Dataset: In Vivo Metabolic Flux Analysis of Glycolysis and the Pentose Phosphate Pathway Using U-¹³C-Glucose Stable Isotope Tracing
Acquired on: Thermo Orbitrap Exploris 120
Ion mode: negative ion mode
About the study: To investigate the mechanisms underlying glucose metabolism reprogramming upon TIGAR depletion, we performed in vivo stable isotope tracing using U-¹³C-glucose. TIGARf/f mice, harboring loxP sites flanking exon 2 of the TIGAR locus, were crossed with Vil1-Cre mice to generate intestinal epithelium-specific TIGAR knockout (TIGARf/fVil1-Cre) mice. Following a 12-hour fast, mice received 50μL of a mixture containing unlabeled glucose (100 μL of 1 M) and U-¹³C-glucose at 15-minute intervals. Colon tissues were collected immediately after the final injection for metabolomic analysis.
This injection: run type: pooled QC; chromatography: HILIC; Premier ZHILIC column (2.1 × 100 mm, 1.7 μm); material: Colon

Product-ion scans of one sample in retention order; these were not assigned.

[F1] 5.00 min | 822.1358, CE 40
408.010/5;203.087/81;202.079/100
201.072/42;158.926/7;134.048/7
78.959/19

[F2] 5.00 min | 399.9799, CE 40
328.058/13;235.974/7;203.087/92
202.079/100;201.072/44;59.014/17

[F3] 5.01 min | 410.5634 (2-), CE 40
742.168/5;343.036/4;315.024/6
211.003/4;203.087/52;202.079/59
201.071/23;174.981/5;158.926/7
134.047/44;96.970/8;78.959/100

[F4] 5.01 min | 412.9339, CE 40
235.975/6;203.087/82;202.103/4
202.079/100;201.072/37;59.014/18

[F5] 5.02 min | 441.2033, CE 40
441.202/100;384.130/4;348.198/4
294.151/5;270.192/3;254.154/8
203.087/74;202.079/86;201.071/36

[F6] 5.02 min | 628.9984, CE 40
628.992/6;203.087/92;202.079/100
201.072/37

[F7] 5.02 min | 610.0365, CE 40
220.087/4;203.087/93;202.079/100
201.071/45;93.037/4;78.959/6

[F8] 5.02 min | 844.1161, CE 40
429.990/5;203.087/100;203.052/4
202.079/99;201.072/48;119.916/4
78.959/17

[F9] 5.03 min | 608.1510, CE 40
608.149/68;462.093/8;444.085/6
259.013/13;241.003/6;203.087/95
202.079/100;201.071/40;96.960/49

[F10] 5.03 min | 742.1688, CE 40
742.166/9;203.087/96;202.079/100
201.072/48;158.925/5;78.959/27

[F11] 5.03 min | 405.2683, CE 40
405.265/4;203.087/84;202.079/100
201.071/43;80.965/26

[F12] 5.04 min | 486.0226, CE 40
486.022/75;424.971/33;363.917/9
350.933/24;307.890/10;276.895/12
217.859/12;214.049/79;203.087/52
202.079/63;201.071/25;152.996/23
140.012/64;78.959/100

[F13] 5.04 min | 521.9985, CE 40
486.022/21;306.943/100;274.919/4
232.906/44;230.891/5;214.049/14
203.087/54;202.079/62;201.072/24
152.997/4;140.012/31;78.959/85

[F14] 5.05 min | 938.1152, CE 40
723.050/20;508.002/21;486.023/72
424.970/15;372.912/11;350.931/17
276.896/9;214.049/83;203.087/85
202.079/100;201.072/36;152.996/18
140.012/44;78.959/58

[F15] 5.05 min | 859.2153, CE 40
214.049/100;203.087/63;202.079/66
201.071/28;152.997/7;140.012/23
78.959/17

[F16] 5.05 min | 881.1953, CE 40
666.129/15;451.083/74;390.020/6
315.985/10;272.942/9;241.948/9
214.049/86;203.087/98;202.079/100
201.072/43;152.996/11;140.012/34
78.959/32

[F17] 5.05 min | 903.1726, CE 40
688.116/17;451.085/24;337.965/5
315.986/8;272.943/9;241.949/8
214.048/52;203.087/92;202.079/100
201.072/35;198.906/6;152.996/8
140.012/24;78.959/20

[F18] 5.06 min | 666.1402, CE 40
451.077/77;390.024/9;315.985/17
272.941/26;241.948/12;239.909/5
214.049/94;203.087/91;202.079/100
201.071/51;198.906/9;152.996/12
140.012/37;78.959/44

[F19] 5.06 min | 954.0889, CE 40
701.073/5;486.023/63;424.970/5
350.933/5;276.897/4;217.860/5
214.049/27;203.087/92;202.079/100
201.095/5;201.072/43;152.996/6
140.012/17;78.959/18

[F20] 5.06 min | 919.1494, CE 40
451.085/24;315.983/4;214.048/43
203.087/81;202.079/100;201.071/41
152.996/4;140.012/19;78.959/16

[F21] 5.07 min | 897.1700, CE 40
467.061/6;214.048/31;203.087/85
202.079/100;201.072/39;140.012/12
78.959/8

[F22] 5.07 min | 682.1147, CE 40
467.050/9;214.049/30;203.087/95
202.079/100;202.054/5;201.071/46
140.011/15;78.959/15

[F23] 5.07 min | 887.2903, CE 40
214.049/100;203.087/39;202.079/45
201.071/19;152.996/9;140.012/37
78.959/33

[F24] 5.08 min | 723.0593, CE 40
507.999/6;486.024/18;214.049/20
203.087/98;202.079/100;201.071/45
140.012/11;78.959/15

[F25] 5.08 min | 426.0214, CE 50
203.087/83;202.079/100;201.072/35
78.959/11

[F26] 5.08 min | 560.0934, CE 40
345.038/40;234.006/12;215.997/4
203.087/95;202.079/100;201.071/42
78.959/7

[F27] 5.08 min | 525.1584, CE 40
310.103/33;309.944/5;266.111/4
214.050/5;203.087/88;202.079/100
201.072/39;167.044/4;150.018/5
140.012/5;78.959/10

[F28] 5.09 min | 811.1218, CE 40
203.087/88;202.079/100;201.072/37

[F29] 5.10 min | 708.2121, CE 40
672.238/8;203.087/82;202.079/100
201.072/40;59.014/9

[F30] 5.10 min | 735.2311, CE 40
203.087/96;203.051/5;202.079/100
201.071/46;61.988/39
